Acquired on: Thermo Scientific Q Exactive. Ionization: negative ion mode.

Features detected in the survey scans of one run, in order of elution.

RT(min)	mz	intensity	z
2.14	216.981	1.6e5	-
2.14	71.013	1.4e5	-
2.14	207.994	3.1e4	-
2.15	178.051	2.4e5	1
2.15	78.959	3.3e4	-
2.17	464.301	2.6e4	-
2.18	163.988	4.9e4	-
2.18	208.934	4.5e4	-
2.19	90.019	4.8e4	-
2.24	170.997	2.9e4	-
2.27	164.984	9.7e4	-
2.27	160.843	2.7e4	-
2.29	173.004	2.7e4	-
2.30	166.018	1.1e5	-
2.30	152.937	3.2e4	-
2.31	146.028	5.4e4	-
2.37	286.968	4.6e4	-
2.43	92.899	2.7e4	-
2.44	258.975	3.2e4	-
2.45	74.940	1.9e5	-
2.45	355.984	8.8e4	-
2.45	303.980	8.2e4	-
2.45	357.981	4.8e4	-
2.45	241.965	4.2e4	-
2.45	226.005	3.4e4	-
2.45	252.973	2.8e4	-
2.46	330.481	1.8e5	-
2.46	106.923	1.1e5	-
2.46	116.004	9.9e4	-
2.46	354.986	7.2e4	-
2.46	460.992	5.5e4	-
2.46	208.061	4.5e4	-
2.46	222.010	4.3e4	-
2.46	498.990	3.6e4	-
2.46	305.977	2.9e4	-
2.46	280.935	2.6e4	-
2.47	123.949	2.1e5	-
2.47	329.483	2.1e5	-
2.47	125.946	2.0e5	-
2.47	328.484	1.7e5	-
2.47	199.970	1.2e5	-
2.47	108.920	1.1e5	-
2.47	248.979	1.0e5	-
2.47	462.989	8.1e4	1
2.47	198.934	4.8e4	-
2.47	237.003	4.4e4	-
2.47	285.972	3.7e4	-
2.47	235.006	3.7e4	-
2.47	353.987	3.5e4	-
2.47	110.917	3.5e4	-
2.47	349.996	3.4e4	-
2.47	409.986	3.4e4	-
2.47	348.997	3.1e4	-
2.47	499.656	2.9e4	-
2.48	301.983	1.0e5	-
2.48	331.480	9.0e4	-
2.48	356.983	8.8e4	-
2.48	242.961	8.6e4	-
2.48	224.007	6.6e4	-
2.48	246.982	5.9e4	-
2.48	182.002	5.4e4	-
2.48	183.999	5.2e4	-
2.48	299.985	4.6e4	-
2.48	302.928	4.5e4	-
2.48	171.004	4.5e4	-
2.48	332.478	4.4e4	-
2.48	169.007	4.0e4	-
2.48	358.980	3.7e4	-
2.48	178.950	3.6e4	-
2.48	498.324	3.2e4	-
2.48	461.991	2.9e4	-
2.48	301.932	2.6e4	-
2.48	202.929	2.6e4	-
2.49	327.486	8.3e4	-
2.49	127.944	7.0e4	-
2.49	118.001	6.7e4	-
2.49	250.976	6.5e4	-
2.49	176.952	2.9e4	-
2.50	144.870	1.1e5	-
2.50	146.867	1.1e5	-
2.50	108.902	8.0e4	-
2.50	91.967	6.9e4	-
2.50	102.020	6.7e4	-
2.50	200.931	5.7e4	-
2.51	110.899	5.3e4	-
2.52	108.029	8.9e4	-
2.52	100.040	8.3e4	-
2.52	123.049	3.9e4	-
2.53	96.922	2.2e5	-
2.53	144.030	1.7e5	-
2.54	168.914	5.3e4	-
2.54	176.981	5.2e4	-
2.54	162.023	5.2e4	-
2.55	152.002	1.1e5	-
2.55	130.957	1.0e5	-
2.55	77.015	7.7e4	-
2.55	208.991	3.8e4	-
2.55	170.911	3.6e4	-
2.55	167.989	3.3e4	-
2.55	148.864	3.2e4	-
